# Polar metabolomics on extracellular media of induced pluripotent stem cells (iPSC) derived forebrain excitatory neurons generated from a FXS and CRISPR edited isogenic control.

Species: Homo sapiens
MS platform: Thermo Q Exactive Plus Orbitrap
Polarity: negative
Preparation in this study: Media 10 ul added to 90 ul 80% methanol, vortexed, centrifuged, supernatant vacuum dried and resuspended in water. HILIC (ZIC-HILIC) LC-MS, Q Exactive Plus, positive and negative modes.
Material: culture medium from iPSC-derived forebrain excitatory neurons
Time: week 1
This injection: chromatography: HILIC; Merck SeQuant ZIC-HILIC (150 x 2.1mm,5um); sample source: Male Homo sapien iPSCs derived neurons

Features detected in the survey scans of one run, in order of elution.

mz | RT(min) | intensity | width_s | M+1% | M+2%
176.082 | 10.60 | 4.9e4 | 20 | - | -
137.046 | 10.60 | 4.8e4 | 19 | - | -
76.003 | 10.60 | 4.6e4 | 15 | - | -
218.068 | 10.60 | 4.6e4 | 12 | - | -
176.046 | 10.60 | 4.4e4 | 6 | - | -
217.073 | 10.60 | 4.2e4 | 13 | - | -
151.061 | 10.60 | 4.2e4 | 20 | - | -
201.089 | 10.60 | 4.0e4 | 15 | - | -
190.062 | 10.60 | 3.9e4 | 20 | - | -
172.070 | 10.60 | 3.8e4 | 12 | - | -
79.029 | 10.60 | 3.7e4 | 12 | - | -
221.104 | 10.60 | 3.6e4 | 13 | - | -
153.030 | 10.60 | 3.5e4 | 15 | - | -
123.030 | 10.60 | 3.5e4 | 10 | - | -
165.074 | 10.60 | 3.4e4 | 53 | - | -
141.066 | 10.60 | 3.3e4 | 6 | - | -
75.993 | 10.60 | 3.2e4 | 52 | - | -
156.942 | 10.62 | 1.2e5 | 57 | - | -
136.948 | 10.62 | 4.2e4 | 39 | - | -
144.066 | 10.62 | 4.1e4 | 18 | - | -
181.051 | 10.62 | 3.9e4 | 6 | - | -
273.111 | 10.62 | 3.1e4 | 6 | - | -
188.939 | 10.62 | 3.0e4 | 41 | - | -
192.066 | 10.62 | 3.0e4 | 29 | - | -
146.965 | 10.64 | 5.6e4 | 34 | - | -
188.954 | 10.64 | 4.5e4 | 55 | - | -
192.919 | 10.64 | 4.0e4 | 48 | - | -
185.118 | 10.64 | 3.0e4 | 20 | - | -
232.084 | 10.67 | 4.3e4 | 17 | - | -
321.131 | 10.69 | 6.8e4 | 16 | - | -
130.929 | 10.69 | 4.8e4 | 76 | - | -
76.990 | 10.69 | 3.8e4 | 73 | - | -
220.101 | 10.69 | 3.3e4 | 19 | - | -
118.050 | 10.72 | 1.7e5 | 6 | - | -
199.062 | 10.72 | 6.7e4 | 19 | - | -
107.037 | 10.72 | 5.0e4 | 6 | - | -
126.019 | 10.72 | 3.0e4 | 19 | - | -
276.973 | 10.77 | 5.4e4 | 14 | - | -
152.926 | 10.77 | 3.1e4 | 18 | - | -
158.126 | 10.79 | 3.4e4 | 29 | - | -
78.958 | 10.81 | 1.6e5 | 7 | - | -
143.035 | 10.81 | 6.2e4 | 6 | - | -
172.051 | 10.81 | 5.1e4 | 10 | - | -
172.070 | 10.81 | 4.8e4 | 4 | - | -
106.980 | 10.81 | 4.8e4 | 73 | - | -
190.062 | 10.81 | 4.5e4 | 10 | - | -
91.039 | 10.81 | 3.2e4 | 13 | - | -
231.100 | 10.81 | 3.0e4 | 4 | - | -
298.955 | 10.84 | 3.0e4 | 13 | - | -
90.932 | 10.89 | 4.7e4 | 74 | - | -
88.987 | 10.91 | 1.6e5 | 10 | - | -
194.905 | 10.91 | 1.4e5 | 35 | - | -
192.909 | 10.91 | 6.0e4 | 10 | - | -
240.871 | 10.91 | 5.4e4 | 6 | - | -
237.871 | 10.91 | 3.4e4 | 15 | - | -
252.915 | 10.94 | 1.5e5 | 5 | - | -
158.934 | 10.94 | 9.6e4 | 10 | - | -
191.019 | 10.94 | 8.7e4 | 6 | - | -
134.071 | 10.94 | 6.3e4 | 13 | - | -
270.926 | 10.94 | 4.8e4 | 3 | - | -
224.906 | 10.94 | 3.9e4 | 6 | - | -
260.873 | 10.94 | 3.3e4 | 9 | - | -
265.148 | 10.94 | 3.0e4 | 42 | - | -
332.969 | 10.94 | 1.0e5 | 5 | - | -
97.958 | 10.96 | 1.9e5 | 6 | - | -
176.932 | 10.96 | 8.9e4 | 28 | - | -
151.062 | 10.96 | 5.0e4 | 15 | - | -
137.023 | 10.96 | 3.3e4 | 9 | - | -
374.940 | 10.96 | 3.3e4 | 10 | - | -
352.959 | 10.97 | 2.5e5 | 9 | 6 | 2
79.956 | 10.99 | 1.4e5 | 6 | - | -
136.939 | 10.99 | 1.1e5 | 26 | - | -
152.917 | 10.99 | 8.4e4 | 28 | - | -
175.936 | 10.99 | 5.5e4 | 18 | - | -
336.847 | 10.99 | 4.7e4 | 18 | - | -
151.075 | 10.99 | 3.4e4 | 42 | - | -
352.824 | 10.99 | 3.8e4 | 18 | - | -
117.020 | 11.01 | 1.2e5 | 7 | - | -
96.928 | 11.01 | 9.0e4 | 10 | - | -
220.083 | 11.01 | 4.2e4 | 6 | - | -
232.883 | 11.01 | 3.2e4 | 19 | - | -
576.759 | 11.01 | 3.1e4 | 15 | - | -
96.949 | 11.03 | 6.9e4 | 7 | - | -
194.916 | 11.03 | 6.6e4 | 10 | - | -
94.037 | 11.03 | 5.3e4 | 26 | - | -
117.045 | 11.03 | 4.3e4 | 13 | - | -
115.014 | 11.03 | 3.9e4 | 9 | - | -
103.002 | 11.03 | 3.8e4 | 9 | - | -
160.070 | 11.03 | 3.8e4 | 16 | - | -
100.003 | 11.03 | 3.7e4 | 26 | - | -
348.815 | 11.03 | 3.6e4 | 12 | - | -
164.057 | 11.03 | 3.4e4 | 13 | - | -
434.826 | 11.03 | 3.2e4 | 13 | - | -
218.068 | 11.03 | 3.2e4 | 15 | - | -
124.050 | 11.06 | 2.6e5 | 64 | - | -
176.916 | 11.06 | 2.4e5 | 12 | - | -
138.066 | 11.06 | 1.3e5 | 17 | - | -
450.791 | 11.06 | 8.5e4 | 12 | - | -
79.029 | 11.06 | 6.2e4 | 7 | - | -
94.040 | 11.06 | 4.7e4 | 7 | - | -
123.030 | 11.06 | 4.5e4 | 15 | - | -
219.088 | 11.06 | 4.0e4 | 22 | - | -
122.071 | 11.06 | 3.5e4 | 44 | - | -
123.038 | 11.06 | 3.2e4 | 13 | - | -
103.039 | 11.06 | 3.2e4 | 9 | - | -
192.077 | 11.06 | 3.1e4 | 7 | - | -
137.071 | 11.06 | 3.1e4 | 9 | - | -
141.030 | 11.06 | 3.0e4 | 19 | - | -
236.883 | 11.06 | 1.8e5 | 12 | - | -
330.842 | 11.08 | 2.1e5 | 13 | - | -
195.926 | 11.08 | 1.8e5 | 13 | - | -
456.809 | 11.08 | 1.1e5 | 14 | - | -
218.905 | 11.08 | 1.0e5 | 18 | - | -
259.839 | 11.08 | 9.2e4 | 14 | - | -
176.046 | 11.08 | 7.3e4 | 26 | - | -
132.019 | 11.08 | 7.1e4 | 13 | - | -
143.035 | 11.08 | 7.0e4 | 13 | - | -
314.877 | 11.08 | 5.5e4 | 12 | - | -
104.024 | 11.08 | 5.4e4 | 13 | - | -
180.077 | 11.08 | 4.7e4 | 10 | - | -
189.041 | 11.08 | 4.5e4 | 12 | - | -
292.895 | 11.08 | 3.8e4 | 6 | - | -
338.854 | 11.08 | 3.7e4 | 16 | - | -
227.105 | 11.08 | 3.6e4 | 15 | - | -
436.810 | 11.08 | 3.2e4 | 13 | - | -
314.865 | 11.11 | 2.1e5 | 13 | 20 | 26
74.023 | 11.11 | 1.7e5 | 29 | - | -
434.813 | 11.11 | 1.1e5 | 12 | - | -
254.894 | 11.11 | 1.1e5 | 10 | - | -
196.885 | 11.11 | 7.8e4 | 18 | - | -
308.048 | 11.11 | 3.3e4 | 20 | - | -
332.838 | 11.11 | 2.9e4 | 13 | - | -
151.075 | 11.13 | 3.1e4 | 6 | - | -
138.970 | 11.16 | 1.0e5 | 18 | - | -
96.929 | 11.16 | 9.9e4 | 10 | - | -
216.897 | 11.16 | 7.8e4 | 19 | - | -
71.012 | 11.16 | 4.1e4 | 35 | - | -
96.970 | 11.16 | 3.6e4 | 12 | - | -
72.008 | 11.16 | 3.5e4 | 48 | - | -
570.742 | 11.16 | 3.3e4 | 15 | - | -
96.963 | 11.18 | 2.0e5 | 13 | - | -
228.089 | 11.18 | 1.2e5 | 7 | 17 | -
117.020 | 11.18 | 1.1e5 | 6 | - | -
155.035 | 11.18 | 9.7e4 | 15 | - | -
237.089 | 11.18 | 8.6e4 | 10 | - | -
238.891 | 11.18 | 7.4e4 | 10 | - | -
96.964 | 11.18 | 7.2e4 | 10 | - | -
212.057 | 11.18 | 6.3e4 | 20 | - | -
197.083 | 11.18 | 6.0e4 | 9 | - | -
158.054 | 11.18 | 5.7e4 | 7 | - | -
238.879 | 11.18 | 5.6e4 | 20 | - | -
232.874 | 11.18 | 5.6e4 | 19 | - | -
239.105 | 11.18 | 5.4e4 | 9 | - | -
251.105 | 11.18 | 5.4e4 | 6 | - | -
144.019 | 11.18 | 5.1e4 | 6 | - | -
257.116 | 11.18 | 4.4e4 | 10 | - | -
222.078 | 11.18 | 3.8e4 | 6 | - | -
358.841 | 11.18 | 3.8e4 | 7 | - | -
239.068 | 11.18 | 3.6e4 | 4 | - | -
106.980 | 11.18 | 3.6e4 | 6 | - | -
258.100 | 11.18 | 3.6e4 | 4 | - | -
131.060 | 11.18 | 3.3e4 | 9 | - | -
126.019 | 11.18 | 3.1e4 | 26 | - | -
163.050 | 11.18 | 3.1e4 | 9 | - | -
198.041 | 11.18 | 3.0e4 | 6 | - | -
281.116 | 11.18 | 3.0e4 | 4 | - | -
172.051 | 11.20 | 7.0e4 | 47 | - | -
185.046 | 11.20 | 6.7e4 | 89 | - | -
122.975 | 11.20 | 6.4e4 | 54 | - | -
129.018 | 11.20 | 5.2e4 | 12 | - | -
146.046 | 11.20 | 4.8e4 | 7 | - | -
332.969 | 11.20 | 4.2e4 | 5 | - | -
260.873 | 11.20 | 4.2e4 | 8 | - | -
133.013 | 11.20 | 3.5e4 | 10 | - | -
84.019 | 11.20 | 3.2e4 | 6 | - | -
215.068 | 11.20 | 3.1e4 | 12 | - | -
254.856 | 11.21 | 4.6e4 | 7 | - | -
252.915 | 11.23 | 1.6e5 | 4 | - | -
111.008 | 11.23 | 8.2e4 | 7 | - | -
104.024 | 11.23 | 6.0e4 | 12 | - | -
76.003 | 11.23 | 5.7e4 | 10 | - | -
119.035 | 11.23 | 4.4e4 | 20 | - | -
187.073 | 11.23 | 4.4e4 | 12 | - | -
173.008 | 11.23 | 3.9e4 | 10 | - | -
139.006 | 11.23 | 3.4e4 | 13 | - | -
126.030 | 11.23 | 3.4e4 | 13 | - | -
112.050 | 11.23 | 2.9e4 | 22 | - | -
158.934 | 11.25 | 1.1e5 | 12 | - | -
192.909 | 11.25 | 6.9e4 | 10 | - | -
165.018 | 11.25 | 4.3e4 | 26 | - | -
224.906 | 11.25 | 3.7e4 | 12 | - | -
406.903 | 11.25 | 3.3e4 | 4 | - | -
265.148 | 11.25 | 3.2e4 | 57 | - | -
258.882 | 11.25 | 3.0e4 | 9 | - | -
193.035 | 11.28 | 1.2e5 | 36 | - | -
325.185 | 11.28 | 6.8e4 | 83 | 24 | 4
74.992 | 11.30 | 1.9e5 | 9 | - | -
117.020 | 11.30 | 1.0e5 | 12 | - | -
182.056 | 11.30 | 3.1e4 | 9 | - | -
186.067 | 11.30 | 2.9e4 | 6 | - | -
